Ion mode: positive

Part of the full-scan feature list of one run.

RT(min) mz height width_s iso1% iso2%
16.32 725.613 4.9e1 5 - -
16.32 513.522 4.8e1 5 - -
16.33 520.472 1.6e2 4 - -
16.33 602.546 1.6e2 9 - -
16.33 574.514 1.6e2 7 - -
16.33 513.406 1.5e2 16 - -
16.33 481.436 1.4e2 9 - -
16.33 656.553 1.2e2 8 - -
16.33 525.405 9.2e1 6 - -
16.33 457.341 8.7e1 5 - -
16.33 413.376 6.5e1 13 - -
16.33 368.305 5.9e1 25 - -
16.33 291.251 5.9e1 11 - -
16.33 514.524 4.5e1 11 - -
16.33 1008.740 4.4e1 4 - -
16.33 758.589 4.2e1 4 - -
16.34 480.428 1.5e2 21 - -
16.34 697.438 1.5e2 6 - -
16.34 490.407 1.3e2 6 - -
16.34 555.450 1.3e2 18 - -
16.34 581.570 1.3e2 10 - -
16.34 642.543 1.1e2 4 - -
16.34 366.311 1.0e2 4 - -
16.34 746.566 9.0e1 12 - -
16.34 714.583 8.9e1 7 - -
16.34 655.549 8.6e1 3 - -
16.34 470.460 7.6e1 4 - -
16.34 484.486 7.0e1 8 - -
16.34 569.575 6.7e1 6 - -
16.34 375.269 5.8e1 8 - -
16.34 528.545 4.1e1 4 - -
16.35 606.582 1.6e2 10 - -
16.35 593.569 1.3e2 19 - -
16.35 697.429 1.2e2 5 - -
16.35 700.587 1.1e2 3 - -
16.35 662.636 9.9e1 8 - -
16.35 498.491 9.4e1 6 - -
16.35 660.499 8.2e1 2 - -
16.35 431.322 8.2e1 4 - -
16.35 712.611 8.1e1 4 - -
16.35 354.284 7.9e1 41 - -
16.35 539.409 7.2e1 4 - -
16.35 555.569 5.8e1 6 - -
16.35 444.345 5.7e1 4 - -
16.35 495.448 1.6e2 45 - -
16.35 577.525 1.4e2 3 - -
16.35 612.520 1.3e2 5 - -
16.35 466.413 1.2e2 4 - -
16.35 644.605 7.7e1 7 - -
16.35 617.576 7.7e1 3 - -
16.35 682.574 7.0e1 5 - -
16.35 387.262 4.7e1 4 - -
16.35 195.121 4.2e1 16 - -
16.36 475.387 1.6e2 43 - -
16.36 467.413 1.4e2 3 - -
16.36 589.517 1.4e2 4 - -
16.36 452.395 1.3e2 5 - -
16.36 450.389 1.1e2 16 - -
16.36 422.358 1.0e2 16 - -
16.36 607.295 8.7e1 5 - -
16.36 460.370 8.0e1 5 - -
16.36 683.562 7.5e1 11 - -
16.36 458.352 5.1e1 4 - -
16.36 352.296 4.4e1 5 - -
16.36 754.638 4.4e1 4 - -
16.36 665.669 3.3e1 6 - -
16.37 556.449 1.5e2 8 - -
16.37 487.385 1.4e2 5 - -
16.37 425.367 1.3e2 29 - -
16.37 598.511 1.3e2 7 - -
16.37 630.577 1.2e2 6 - -
16.37 541.433 1.2e2 14 - -
16.37 511.491 1.1e2 6 - -
16.37 426.380 8.7e1 7 - -
16.37 964.710 7.6e1 8 - -
16.37 926.666 5.6e1 4 - -
16.37 470.357 5.2e1 8 - -
16.37 432.346 4.1e1 6 - -
16.37 499.497 3.7e1 5 - -
16.38 396.330 1.6e2 44 - -
16.38 437.377 1.3e2 3 - -
16.38 613.514 1.3e2 3 - -
16.38 273.165 8.9e1 16 - -
16.38 502.404 8.6e1 5 - -
16.38 878.659 5.6e1 7 - -
16.39 658.513 1.6e2 14 - -
16.39 499.393 1.4e2 37 - -
16.39 599.507 1.3e2 6 - -
16.39 391.293 1.2e2 7 - -
16.39 629.526 1.2e2 6 - -
16.39 464.404 1.1e2 9 - -
16.39 714.592 8.9e1 6 - -
16.39 554.433 7.3e1 7 - -
16.39 353.286 7.1e1 6 - -
16.39 382.325 4.8e1 5 - -
16.40 582.579 1.5e2 22 - -
16.40 525.497 1.3e2 9 - -
16.40 518.442 1.3e2 4 - -
16.40 565.532 1.3e2 3 - -
16.40 593.478 9.6e1 11 - -
16.40 674.637 7.3e1 5 - -
16.40 397.340 7.2e1 5 - -
16.40 934.709 5.8e1 6 - -
16.40 431.332 5.8e1 4 - -
16.40 791.608 5.4e1 6 - -
16.40 657.553 1.1e2 4 - -
16.40 641.532 1.1e2 27 - -
16.40 577.543 1.1e2 5 - -
16.40 925.644 8.7e1 7 - -
16.40 921.694 8.2e1 8 - -
16.40 542.555 4.6e1 6 - -
16.41 660.630 7.9e1 10 - -
16.41 472.364 6.2e1 9 - -
16.41 444.331 5.8e1 8 - -
16.41 405.321 5.6e1 3 - -
16.41 965.713 5.3e1 7 - -
16.41 723.606 5.2e1 3 - -
16.41 430.321 3.8e1 5 - -
16.42 455.391 1.6e2 11 - -
16.42 451.390 1.4e2 7 - -
16.42 597.504 1.4e2 12 - -
16.42 920.680 1.4e2 8 - -
16.42 467.423 1.2e2 3 - -
16.42 643.528 1.2e2 7 - -
16.42 881.620 1.2e2 7 61 -
16.42 670.569 1.1e2 10 - -
16.42 662.628 1.1e2 5 - -
16.42 512.511 1.1e2 6 - -
16.42 355.292 9.1e1 26 - -
16.42 389.284 7.9e1 5 - -
16.42 724.598 5.6e1 7 - -
16.42 890.671 5.2e1 4 - -
16.42 692.691 4.8e1 4 - -
16.42 897.591 4.5e1 5 - -
16.42 941.632 4.3e1 5 - -
16.42 398.365 4.1e1 6 - -
16.42 406.327 3.7e1 5 - -
16.43 568.559 1.6e2 5 - -
16.43 438.378 1.6e2 48 - -
16.43 424.360 1.4e2 7 - -
16.43 616.571 1.1e2 12 - -
16.43 583.487 1.1e2 9 - -
16.43 567.550 1.1e2 5 - -
16.43 540.434 9.9e1 7 - -
16.43 640.553 9.3e1 4 - -
16.43 649.543 9.0e1 6 - -
16.43 426.387 8.1e1 17 - -
16.43 429.314 7.8e1 17 - -
16.43 669.548 7.4e1 6 - -
16.44 568.569 1.6e2 18 - -
16.44 589.507 1.6e2 9 - -
16.44 437.371 1.4e2 6 - -
16.44 638.545 6.7e1 7 - -
16.44 847.655 3.8e1 4 - -
16.45 837.588 1.2e2 7 - -
16.45 436.376 1.1e2 7 - -
16.45 530.436 1.1e2 10 - -
16.45 394.340 7.5e1 6 - -
16.45 726.607 7.4e1 9 - -
16.45 680.635 6.4e1 3 - -
16.46 511.389 8.8e1 10 - -
16.46 442.390 8.7e1 4 - -
16.46 669.554 8.5e1 8 - -
16.46 672.632 5.7e1 5 - -
16.46 435.358 1.5e2 57 - -
16.46 793.559 1.2e2 9 - -
16.46 622.614 1.1e2 8 - -
16.46 699.575 9.2e1 9 - -
16.46 555.557 6.3e1 5 - -
16.46 395.328 5.0e1 7 - -
16.47 626.543 1.3e2 5 - -
16.47 511.492 9.7e1 4 - -
16.47 747.574 8.8e1 6 - -
16.47 651.525 8.8e1 4 - -
16.47 683.561 8.0e1 4 - -
16.47 460.366 7.7e1 19 - -
16.47 624.635 7.2e1 4 - -
16.47 838.588 7.1e1 6 - -
16.47 363.284 6.4e1 4 - -
16.47 569.572 5.9e1 4 - -
16.47 420.353 5.5e1 4 - -
16.47 375.263 4.8e1 4 - -
16.47 791.603 4.8e1 4 - -
16.48 601.503 1.6e2 6 - -
16.48 789.607 1.4e2 6 - -
16.48 514.421 6.7e1 2 - -
16.48 417.309 5.6e1 9 - -
16.48 217.106 5.6e1 5 - -
16.48 756.615 4.7e1 3 - -
16.48 432.345 4.3e1 11 - -
16.48 338.334 3.8e1 6 - -
16.49 618.578 1.6e2 17 - -
16.49 499.398 1.2e2 6 - -
16.49 439.381 1.2e2 8 - -
16.49 478.418 1.1e2 12 - -
16.49 448.369 1.0e2 8 - -
16.49 474.383 7.6e1 17 - -
16.49 489.332 7.2e1 7 - -
16.49 846.650 6.8e1 9 - -
16.49 675.634 6.3e1 5 - -
16.50 587.484 1.6e2 15 - -
16.50 603.510 1.5e2 3 - -
16.50 436.370 1.1e2 4 - -
16.50 649.593 1.0e2 4 - -
16.50 553.543 1.0e2 5 - -
16.50 583.475 9.7e1 3 - -
16.50 660.622 8.3e1 3 - -
16.50 802.611 7.4e1 10 - -
16.50 658.615 6.3e1 4 - -
16.50 291.251 5.3e1 7 - -
16.51 588.524 1.5e2 5 - -
16.51 425.370 1.2e2 3 - -
16.51 623.528 1.1e2 3 - -
16.51 476.402 1.1e2 12 - -
16.51 380.317 1.0e2 24 - -
16.51 511.480 1.0e2 4 - -
16.51 483.453 1.0e2 4 - -
16.51 415.298 9.6e1 6 - -
16.51 514.417 8.4e1 6 - -
16.51 394.334 7.8e1 14 - -
16.51 794.567 7.4e1 8 - -
16.51 427.381 6.6e1 10 - -
16.51 583.583 5.6e1 3 - -
16.51 507.336 5.4e1 4 - -
16.51 528.542 3.6e1 4 - -
16.51 542.427 1.6e2 15 - -
16.51 559.475 1.6e2 16 - -
16.51 560.496 1.5e2 10 - -
16.51 498.395 1.5e2 9 - -
16.51 599.506 1.4e2 5 - -
16.51 424.364 1.4e2 6 - -
16.51 501.398 1.4e2 15 - -
16.51 568.465 9.6e1 4 - -
16.51 567.558 9.5e1 3 - -
16.51 422.358 9.1e1 14 - -
16.51 397.332 8.6e1 3 - -
16.51 758.587 8.4e1 9 - -
16.51 393.312 8.4e1 30 - -
16.51 392.300 6.3e1 6 - -
16.51 803.622 6.1e1 4 - -
16.52 441.361 1.5e2 11 - -
16.52 749.546 1.3e2 6 60 -
16.52 504.425 1.2e2 12 - -
16.52 627.521 1.2e2 12 - -
16.52 698.579 1.1e2 10 - -
16.52 471.364 1.0e2 12 48 -
16.52 655.540 1.0e2 14 - -
16.52 377.283 1.0e2 4 - -
16.52 399.354 4.8e1 9 - -
16.53 559.465 1.5e2 6 - -
16.53 425.364 1.3e2 7 - -
16.53 530.445 1.0e2 6 - -
16.53 422.365 7.9e1 4 - -
16.53 368.302 5.9e1 7 - -
16.54 467.410 1.4e2 6 - -
16.54 634.610 1.1e2 4 - -
16.54 640.552 1.1e2 13 - -
16.54 596.601 8.3e1 9 - -
16.54 102.086 7.8e1 7 - -
16.54 713.590 6.6e1 5 - -
16.54 743.619 5.3e1 7 - -
16.54 837.610 5.3e1 4 - -
16.54 215.123 3.3e1 8 - -
16.55 475.385 1.4e2 4 - -
16.55 453.400 1.3e2 13 - -
16.55 670.557 1.1e2 2 - -
16.55 711.587 9.1e1 9 - -
16.55 726.625 6.5e1 7 - -
16.55 363.279 6.0e1 4 - -
16.56 620.578 1.6e2 4 - -
16.56 557.448 1.5e2 6 - -
16.56 749.537 1.3e2 12 - -
16.56 553.531 1.2e2 6 - -
16.56 684.567 1.2e2 3 - -
16.56 624.524 7.3e1 4 - -
16.56 395.333 5.1e1 5 - -
16.57 508.466 1.6e2 7 - -
16.57 469.298 1.4e2 4 - -
16.57 588.535 1.3e2 4 - -
16.57 452.400 1.1e2 4 - -
16.57 284.290 5.7e1 3 - -
16.57 349.283 5.6e1 15 - -
16.57 920.703 3.8e1 5 - -
16.57 644.546 1.6e2 5 - -
16.57 599.494 1.6e2 20 - -
16.57 506.445 1.3e2 27 - -
16.57 490.413 1.1e2 6 - -
16.57 367.300 1.1e2 71 - -
16.57 636.621 9.9e1 5 - -
16.57 728.586 7.3e1 6 - -
16.57 102.090 7.2e1 13 - -
16.57 650.547 6.9e1 4 - -
16.57 719.559 6.2e1 4 - -
16.58 631.527 1.6e2 4 - -
16.58 626.524 1.4e2 8 - -
16.58 515.421 1.4e2 4 - -
16.58 619.585 1.0e2 4 - -
16.58 688.525 7.7e1 5 - -
16.58 408.350 6.6e1 6 - -
16.58 760.576 5.3e1 5 - -
16.58 458.341 4.5e1 5 - -
16.59 602.540 1.4e2 8 - -
16.59 335.273 1.3e2 145 - -
16.59 584.482 1.2e2 2 - -
16.59 671.548 1.2e2 11 - -
16.59 714.582 1.1e2 10 - -
16.59 655.543 9.5e1 4 - -
16.59 735.448 8.8e1 6 - -
16.59 446.344 7.8e1 7 - -
16.59 569.573 6.7e1 4 - -
16.59 498.499 6.2e1 4 - -
16.60 616.472 1.3e2 7 - -
16.60 673.556 9.4e1 3 - -
16.61 627.515 1.3e2 10 - -
16.61 647.557 1.2e2 4 - -
16.61 642.549 1.2e2 8 - -
16.61 499.393 1.2e2 10 - -
16.61 146.980 6.6e1 25 - -
16.61 740.624 5.6e1 8 - -
16.62 542.432 1.6e2 14 - -
16.62 610.581 1.5e2 4 - -
16.62 670.561 1.3e2 6 - -
16.62 464.404 1.2e2 12 - -
16.62 637.529 9.9e1 7 - -
16.62 403.295 8.7e1 33 - -
16.62 690.644 8.4e1 7 - -
16.62 413.369 6.0e1 4 - -
16.62 352.302 5.7e1 8 - -
16.62 470.451 5.7e1 8 - -
16.62 513.412 1.3e2 19 - -
16.62 497.462 1.2e2 3 - -
16.62 453.393 1.2e2 4 - -
16.62 643.533 1.1e2 15 - -
16.62 368.303 6.3e1 8 - -
16.62 402.288 5.7e1 4 - -
16.62 731.550 5.2e1 5 - -
16.63 582.491 1.5e2 6 - -
16.63 602.530 1.5e2 4 - -
16.63 546.476 1.4e2 10 - -
16.63 629.524 1.3e2 7 - -
16.63 595.494 1.3e2 4 - -
16.63 541.441 1.3e2 10 - -
16.63 551.519 1.3e2 3 - -
16.63 469.437 7.5e1 6 - -
16.63 711.601 7.1e1 5 - -
16.63 742.605 7.0e1 6 - -
16.63 291.248 5.3e1 22 - -
16.63 760.585 5.0e1 5 - -
16.64 512.409 1.5e2 33 - -
16.64 681.565 8.6e1 6 - -
16.64 630.482 7.9e1 8 - -
16.64 688.653 6.1e1 6 - -
16.64 719.546 5.5e1 7 - -
16.64 369.313 5.3e1 4 - -
16.64 385.280 4.5e1 4 - -
16.64 420.346 3.9e1 4 - -
16.64 184.985 3.8e1 5 - -
16.65 601.497 1.6e2 6 - -
16.65 588.522 1.4e2 8 - -
16.65 659.532 1.4e2 9 - -
16.65 544.450 1.2e2 4 - -
16.66 645.538 1.4e2 4 - -
16.66 433.345 1.0e2 14 - -
16.66 680.604 8.9e1 7 - -
16.66 758.599 4.9e1 7 - -
16.67 537.501 1.6e2 5 - -
16.67 583.483 1.4e2 10 - -
16.67 455.390 1.4e2 5 - -
16.67 577.520 1.4e2 4 - -
16.67 530.434 1.3e2 13 - -
16.67 492.426 1.3e2 7 - -
16.67 443.327 1.0e2 7 - -
16.67 488.390 8.4e1 10 - -
16.67 399.292 7.6e1 5 - -
16.67 747.571 7.1e1 10 - -
16.67 692.675 6.2e1 3 - -
16.67 716.563 5.7e1 4 - -
16.67 541.547 5.4e1 3 - -
16.67 322.290 3.2e1 6 - -
16.68 479.409 1.6e2 3 - -
16.68 618.581 1.3e2 4 - -
16.68 476.391 9.0e1 5 - -
16.68 644.596 8.7e1 3 - -
16.68 729.590 6.3e1 2 - -
16.68 444.333 5.1e1 6 - -
16.68 436.374 1.5e2 16 - -
16.68 357.257 1.2e2 3 - -
16.68 664.645 9.1e1 5 - -
16.68 474.378 7.8e1 16 - -
16.68 409.347 7.1e1 8 - -
16.68 420.360 4.7e1 4 - -
16.69 650.619 1.3e2 5 - -
16.69 511.484 1.1e2 9 - -
16.69 542.550 5.0e1 3 - -
16.69 336.286 4.8e1 9 - -
16.70 435.362 1.3e2 5 - -
16.70 429.235 1.0e2 3 - -
16.70 470.443 6.8e1 7 - -
16.70 427.381 6.6e1 8 - -
16.70 583.603 4.2e1 4 - -
